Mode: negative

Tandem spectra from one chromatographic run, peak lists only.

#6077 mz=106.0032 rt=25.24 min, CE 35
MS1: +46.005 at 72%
63.961:15 64.005:15 64.018:46 64.969:8 65.013:100 65.997:12 78.984:9 106.003:23

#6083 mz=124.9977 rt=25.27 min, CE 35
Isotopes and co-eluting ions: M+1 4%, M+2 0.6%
72.008:1 81.008:1 113.884:1 121.163:1 124.998:100

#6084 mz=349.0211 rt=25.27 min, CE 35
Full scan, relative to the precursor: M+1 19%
157.014:6 165.019:100 190.014:8 206.009:5 266.021:10 293.032:13 294.016:24 321.026:10 349.020:30

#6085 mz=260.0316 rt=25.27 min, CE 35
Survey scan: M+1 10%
190.014:100 206.009:4 217.026:40 260.032:2

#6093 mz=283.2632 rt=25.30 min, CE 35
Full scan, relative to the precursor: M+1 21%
190.015:1 217.025:1 229.026:1 256.037:4 283.263:100

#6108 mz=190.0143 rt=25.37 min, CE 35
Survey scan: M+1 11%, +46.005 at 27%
65.997:1 114.008:2 136.013:1 136.998:1 164.010:1 190.014:100

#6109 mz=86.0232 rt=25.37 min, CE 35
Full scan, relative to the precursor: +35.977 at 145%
59.012:3 86.023:100

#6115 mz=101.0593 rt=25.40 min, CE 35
56.994:1 58.028:2 60.008:10 60.992:61 72.992:2 73.028:2 73.995:2 101.059:100

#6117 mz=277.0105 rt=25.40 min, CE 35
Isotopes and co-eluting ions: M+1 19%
102.008:2 178.015:3 190.014:4 206.010:100 207.013:7 277.010:13

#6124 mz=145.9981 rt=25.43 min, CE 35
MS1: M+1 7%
65.997:100 67.000:3 102.008:9 119.007:3 145.998:46

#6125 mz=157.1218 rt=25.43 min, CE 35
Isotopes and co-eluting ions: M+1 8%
83.012:2 102.008:67 113.059:7 113.096:2 130.003:19 157.122:100

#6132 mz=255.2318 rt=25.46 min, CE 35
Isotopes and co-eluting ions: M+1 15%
255.232:100 255.287:1

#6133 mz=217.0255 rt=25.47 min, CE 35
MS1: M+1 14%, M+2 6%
190.014:100 191.018:2 217.026:24

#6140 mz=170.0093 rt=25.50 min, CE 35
65.997:63 89.013:16 100.986:19 102.008:26 116.024:15 118.003:61 127.075:17 142.964:49 144.019:100 170.010:67

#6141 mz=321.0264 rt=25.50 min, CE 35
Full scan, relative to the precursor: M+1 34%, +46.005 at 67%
165.019:100 166.024:2 190.014:10 266.021:13 293.032:14 294.035:3

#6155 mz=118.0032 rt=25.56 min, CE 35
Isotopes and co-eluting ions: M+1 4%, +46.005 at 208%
65.997:8 75.949:1 118.003:100

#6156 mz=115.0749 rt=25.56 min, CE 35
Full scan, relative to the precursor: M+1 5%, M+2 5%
59.012:9 71.012:2 71.049:53 73.039:2 74.023:2 87.055:2 89.013:5 97.028:6 98.023:2 115.075:100

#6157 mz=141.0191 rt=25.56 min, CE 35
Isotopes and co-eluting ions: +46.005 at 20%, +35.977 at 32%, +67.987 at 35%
65.013:18 65.997:4 90.008:3 97.064:3 97.987:2 111.007:3 114.008:100 115.012:4 115.933:12 141.019:76

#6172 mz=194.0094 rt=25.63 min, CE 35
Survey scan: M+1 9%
65.997:100 102.008:46 142.003:3 164.011:3 166.015:2 194.009:69

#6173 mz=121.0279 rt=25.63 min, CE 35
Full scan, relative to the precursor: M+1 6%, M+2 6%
65.997:61 67.000:2 70.028:1 71.032:2 79.956:4 93.033:5 94.029:5 94.991:3 121.028:100

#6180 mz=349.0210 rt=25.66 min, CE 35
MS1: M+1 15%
157.014:6 165.019:100 190.014:8 206.010:5 266.021:11 293.032:13 294.015:22 321.026:10 349.020:26

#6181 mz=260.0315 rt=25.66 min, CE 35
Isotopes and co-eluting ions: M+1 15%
190.014:100 206.009:4 217.026:37 260.032:2

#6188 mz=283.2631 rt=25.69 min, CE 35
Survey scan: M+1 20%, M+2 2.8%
190.014:1 229.026:1 256.037:4 283.263:100

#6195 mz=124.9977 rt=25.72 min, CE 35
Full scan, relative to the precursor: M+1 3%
70.017:1 81.008:1 124.998:100

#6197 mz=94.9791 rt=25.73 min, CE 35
76.969:100 94.979:72

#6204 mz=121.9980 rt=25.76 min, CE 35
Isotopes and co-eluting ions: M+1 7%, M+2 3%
55.975:4 65.997:21 66.034:4 67.000:16 81.045:4 94.028:40 121.998:100

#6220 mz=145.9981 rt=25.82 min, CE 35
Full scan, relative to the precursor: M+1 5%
65.997:100 67.000:3 102.008:8 119.007:3 145.998:43

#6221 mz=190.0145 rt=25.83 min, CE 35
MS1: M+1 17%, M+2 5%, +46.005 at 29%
65.997:1 114.008:2 136.998:1 164.009:1 190.014:100

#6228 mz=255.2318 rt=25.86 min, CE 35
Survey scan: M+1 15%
255.232:100

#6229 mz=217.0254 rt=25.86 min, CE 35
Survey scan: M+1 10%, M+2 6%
190.014:100 191.018:2 217.026:26

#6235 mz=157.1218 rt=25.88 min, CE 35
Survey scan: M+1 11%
83.012:2 102.008:69 113.059:7 113.096:4 130.003:20 157.122:100

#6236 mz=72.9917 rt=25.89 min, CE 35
72.992:100 73.028:50

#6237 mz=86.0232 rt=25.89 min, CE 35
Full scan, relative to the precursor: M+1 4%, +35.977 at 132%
55.028:1 59.012:1 68.012:1 86.023:100

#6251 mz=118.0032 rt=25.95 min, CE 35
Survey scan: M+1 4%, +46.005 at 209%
65.997:8 74.023:1 118.003:100

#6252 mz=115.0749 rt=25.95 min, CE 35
59.012:9 69.033:2 71.012:2 71.049:57 72.044:2 74.023:3 89.013:6 97.028:7 98.023:2 115.075:100

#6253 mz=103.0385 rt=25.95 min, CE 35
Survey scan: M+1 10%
57.033:7 59.012:100 60.992:10 61.995:4 73.028:23 85.028:3 103.039:54

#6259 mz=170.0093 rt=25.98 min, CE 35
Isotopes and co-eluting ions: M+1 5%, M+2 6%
65.997:68 89.013:19 100.987:16 102.008:14 116.024:12 118.003:58 127.075:20 142.964:46 144.019:100 170.010:54

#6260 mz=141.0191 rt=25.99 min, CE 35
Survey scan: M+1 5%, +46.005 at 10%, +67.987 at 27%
65.013:19 65.997:3 90.008:4 97.987:2 111.007:2 114.008:100 115.012:3 115.933:11 141.019:70

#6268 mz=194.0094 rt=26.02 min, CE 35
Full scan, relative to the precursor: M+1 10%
65.997:100 90.008:2 102.008:49 118.003:2 142.003:3 164.011:4 166.014:3 194.009:70

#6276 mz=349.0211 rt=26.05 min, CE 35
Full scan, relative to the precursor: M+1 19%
157.014:6 165.019:100 190.014:9 206.010:5 266.021:11 293.032:14 294.016:22 321.026:11 349.020:26

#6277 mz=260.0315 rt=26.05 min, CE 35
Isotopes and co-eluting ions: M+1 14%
190.014:100 206.010:4 217.025:39 260.033:2

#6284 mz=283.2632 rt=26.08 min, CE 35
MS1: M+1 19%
190.014:1 217.024:1 229.026:1 256.037:4 283.263:100

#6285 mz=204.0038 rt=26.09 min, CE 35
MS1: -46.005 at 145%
65.997:11 89.013:100 90.008:10 102.008:14 116.024:15 117.008:19 133.998:16 160.014:90 178.014:15 204.003:16

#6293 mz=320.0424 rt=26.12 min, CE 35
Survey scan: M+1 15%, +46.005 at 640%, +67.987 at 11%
165.019:26 180.017:1 190.014:13 222.005:1 255.029:2 266.021:5 279.029:2 293.032:22 304.024:8 320.043:100

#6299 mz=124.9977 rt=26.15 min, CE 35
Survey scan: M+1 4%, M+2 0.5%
81.008:1 90.992:1 124.998:100

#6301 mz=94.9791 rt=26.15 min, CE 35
76.969:100 94.979:79

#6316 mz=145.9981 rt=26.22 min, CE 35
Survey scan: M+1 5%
65.997:100 67.000:3 102.008:8 119.007:2 145.998:44

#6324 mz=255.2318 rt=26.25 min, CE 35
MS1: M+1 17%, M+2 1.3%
255.232:100 255.287:1

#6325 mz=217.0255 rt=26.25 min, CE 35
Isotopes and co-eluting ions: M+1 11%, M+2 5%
190.014:100 217.026:25

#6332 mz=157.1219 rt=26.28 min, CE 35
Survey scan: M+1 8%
83.012:2 102.008:73 113.059:6 113.096:2 130.003:18 157.122:100

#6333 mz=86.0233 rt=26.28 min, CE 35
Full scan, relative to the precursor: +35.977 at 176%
59.012:3 76.962:1 86.023:100

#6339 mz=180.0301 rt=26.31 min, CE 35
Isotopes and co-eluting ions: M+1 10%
65.013:3 65.997:2 66.016:2 102.008:1 109.003:1 110.006:2 126.008:7 137.018:1 153.019:2 180.030:100

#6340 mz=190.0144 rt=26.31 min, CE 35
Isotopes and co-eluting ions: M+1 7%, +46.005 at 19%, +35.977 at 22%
65.997:1 114.008:2 120.019:1 136.998:1 164.009:1 190.014:100

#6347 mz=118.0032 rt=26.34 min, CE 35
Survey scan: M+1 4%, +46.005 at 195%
65.997:8 74.023:1 111.129:1 118.003:100

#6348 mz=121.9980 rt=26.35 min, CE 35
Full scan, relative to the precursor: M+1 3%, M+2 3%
60.991:5 65.997:17 66.033:10 67.000:12 67.028:5 79.029:5 79.956:5 94.028:40 94.034:7 121.998:100

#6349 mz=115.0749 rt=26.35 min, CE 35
59.012:11 71.012:2 71.049:64 73.039:2 74.023:3 89.013:7 97.028:11 97.039:2 98.023:2 115.075:100

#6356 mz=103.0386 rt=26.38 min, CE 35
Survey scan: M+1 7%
57.033:8 59.012:100 60.992:9 61.995:5 73.028:23 85.028:2 103.039:58

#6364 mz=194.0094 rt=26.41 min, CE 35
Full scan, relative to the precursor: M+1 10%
65.997:100 102.008:46 118.003:2 142.003:3 164.012:2 166.015:3 194.009:63

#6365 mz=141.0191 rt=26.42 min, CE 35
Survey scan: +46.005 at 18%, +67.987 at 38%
65.013:20 65.997:4 90.008:5 97.064:3 97.987:3 111.007:3 114.008:100 115.012:5 115.933:11 141.019:75

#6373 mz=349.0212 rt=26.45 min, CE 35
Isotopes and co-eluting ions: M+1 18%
157.014:6 165.019:100 180.030:2 190.014:9 206.010:4 266.021:11 293.032:13 294.015:23 321.027:11 349.020:29

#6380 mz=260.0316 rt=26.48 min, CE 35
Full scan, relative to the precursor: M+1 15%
190.014:100 206.010:4 217.026:40 260.032:2

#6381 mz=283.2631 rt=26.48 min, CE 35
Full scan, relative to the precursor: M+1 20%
190.015:1 229.025:1 256.037:4 283.263:100

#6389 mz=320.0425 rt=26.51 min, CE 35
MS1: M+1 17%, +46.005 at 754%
140.023:1 165.019:26 180.017:2 190.014:12 255.031:2 266.021:4 279.028:3 293.032:20 304.024:9 320.043:100

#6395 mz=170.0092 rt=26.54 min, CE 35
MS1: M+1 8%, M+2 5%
65.997:52 89.013:13 90.008:13 100.986:21 102.008:19 118.003:51 127.075:15 142.964:39 144.019:100 170.010:51

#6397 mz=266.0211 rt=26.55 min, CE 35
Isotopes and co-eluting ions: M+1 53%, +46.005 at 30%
96.959:13 134.046:14 180.030:20 190.014:53 206.009:11 209.009:6 214.015:17 223.037:14 238.036:9 266.021:100

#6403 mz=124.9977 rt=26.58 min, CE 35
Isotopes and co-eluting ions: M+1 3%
81.008:1 124.998:100

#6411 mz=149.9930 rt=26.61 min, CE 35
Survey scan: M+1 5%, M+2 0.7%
97.987:4 106.003:77 121.998:16 149.993:100

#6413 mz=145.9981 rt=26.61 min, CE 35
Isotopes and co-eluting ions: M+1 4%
65.997:100 67.000:3 102.008:9 119.006:2 145.998:46

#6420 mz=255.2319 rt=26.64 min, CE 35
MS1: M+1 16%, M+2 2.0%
255.232:100

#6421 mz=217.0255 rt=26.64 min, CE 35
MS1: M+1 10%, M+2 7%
190.014:100 217.026:25

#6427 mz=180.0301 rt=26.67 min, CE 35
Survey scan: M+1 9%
65.013:3 65.997:1 66.016:2 67.000:1 109.003:2 110.006:2 126.008:7 137.018:1 153.019:3 180.030:100

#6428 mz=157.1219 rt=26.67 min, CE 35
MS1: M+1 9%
83.012:2 102.008:79 113.059:7 113.096:3 130.003:21 139.075:2 157.122:100

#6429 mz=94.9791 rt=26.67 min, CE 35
76.969:100 94.979:88

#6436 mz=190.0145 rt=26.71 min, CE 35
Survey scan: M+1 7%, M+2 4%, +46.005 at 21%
65.997:1 114.008:2 136.013:1 136.998:2 164.009:1 190.014:100

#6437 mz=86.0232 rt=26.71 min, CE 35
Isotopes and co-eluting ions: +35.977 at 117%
59.012:1 74.977:1 86.023:100

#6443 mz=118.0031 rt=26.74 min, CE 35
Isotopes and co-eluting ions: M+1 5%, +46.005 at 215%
57.086:1 65.997:8 71.060:1 96.110:1 118.003:100

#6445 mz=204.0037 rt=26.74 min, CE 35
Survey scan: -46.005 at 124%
65.997:10 89.013:100 102.008:10 116.024:15 117.008:20 133.998:17 148.998:10 160.014:86 178.014:13 204.003:15

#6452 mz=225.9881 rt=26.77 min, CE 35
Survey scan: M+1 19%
118.003:6 119.007:8 126.008:52 142.003:6 154.003:100 183.030:89 198.041:7 199.023:6 209.009:16 225.988:86

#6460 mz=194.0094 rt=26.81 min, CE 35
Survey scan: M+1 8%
65.997:100 102.008:45 118.003:2 128.011:2 142.003:2 164.011:2 166.015:2 194.009:64

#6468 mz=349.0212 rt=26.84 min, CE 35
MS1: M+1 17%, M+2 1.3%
157.014:7 165.019:100 180.030:2 190.014:8 206.009:5 266.021:11 293.032:13 294.016:23 321.026:12 349.020:26

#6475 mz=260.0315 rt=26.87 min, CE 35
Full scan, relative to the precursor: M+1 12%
190.014:100 206.009:4 217.026:37

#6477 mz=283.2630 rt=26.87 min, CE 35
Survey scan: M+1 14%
190.014:1 217.025:1 256.037:4 283.263:100

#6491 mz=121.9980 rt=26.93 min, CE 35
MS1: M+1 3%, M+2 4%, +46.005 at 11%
65.013:6 65.997:24 66.033:10 67.000:17 79.956:5 81.044:8 94.028:43 95.024:6 110.116:5 121.998:100

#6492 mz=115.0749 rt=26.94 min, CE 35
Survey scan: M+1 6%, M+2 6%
59.012:10 71.012:3 71.049:65 72.044:2 73.039:2 74.023:4 89.013:8 97.028:9 98.023:2 115.075:100

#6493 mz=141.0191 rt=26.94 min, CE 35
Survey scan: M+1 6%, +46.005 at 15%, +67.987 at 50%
65.013:18 65.997:4 90.008:4 97.064:2 97.987:2 111.007:2 114.008:100 115.012:4 115.933:10 141.019:76

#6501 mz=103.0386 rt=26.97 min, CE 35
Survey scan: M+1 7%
57.033:9 59.012:100 60.992:9 61.995:5 73.028:24 103.039:63

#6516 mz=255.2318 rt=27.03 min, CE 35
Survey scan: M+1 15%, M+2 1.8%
255.175:1 255.232:100 255.287:1

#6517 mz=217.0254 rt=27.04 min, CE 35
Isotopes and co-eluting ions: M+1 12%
190.014:100 217.026:24

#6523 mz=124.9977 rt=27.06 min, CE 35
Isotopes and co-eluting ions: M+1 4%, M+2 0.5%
75.948:1 124.998:100

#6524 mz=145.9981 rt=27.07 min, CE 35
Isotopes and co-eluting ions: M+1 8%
65.997:100 67.000:3 102.008:9 119.007:2 145.998:45

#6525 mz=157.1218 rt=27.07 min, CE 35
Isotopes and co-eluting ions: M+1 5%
102.008:82 113.059:7 113.096:3 130.003:21 130.040:2 157.122:100

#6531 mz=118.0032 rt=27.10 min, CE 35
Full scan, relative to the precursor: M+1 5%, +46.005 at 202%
65.997:8 81.866:1 82.983:1 98.042:1 105.908:1 118.003:100

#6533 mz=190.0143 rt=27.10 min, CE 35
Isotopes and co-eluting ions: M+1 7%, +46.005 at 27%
65.997:1 114.008:2 121.003:1 136.013:1 136.998:2 164.009:1 190.014:100

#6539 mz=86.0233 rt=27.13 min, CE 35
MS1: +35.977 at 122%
59.012:2 86.023:100

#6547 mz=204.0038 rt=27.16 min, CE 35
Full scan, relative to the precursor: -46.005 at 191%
89.013:100 90.008:12 102.008:14 116.024:16 117.008:20 133.998:21 148.998:11 160.014:91 178.014:22 204.003:15

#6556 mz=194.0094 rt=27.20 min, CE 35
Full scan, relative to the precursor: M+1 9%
65.997:100 102.008:45 142.003:3 164.012:3 166.014:2 194.009:67

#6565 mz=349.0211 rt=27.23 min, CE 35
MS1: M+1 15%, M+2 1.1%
157.014:6 165.019:100 180.030:2 190.014:8 206.010:5 266.021:11 293.032:13 294.016:23 321.027:10 349.020:28

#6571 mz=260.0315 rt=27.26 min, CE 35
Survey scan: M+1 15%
190.014:100 206.010:4 217.026:38

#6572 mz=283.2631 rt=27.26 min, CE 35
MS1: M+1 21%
190.014:1 217.025:1 256.037:4 283.263:100

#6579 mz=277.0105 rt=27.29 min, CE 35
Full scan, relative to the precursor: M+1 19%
178.014:2 190.014:4 206.009:100 207.013:6 277.010:14
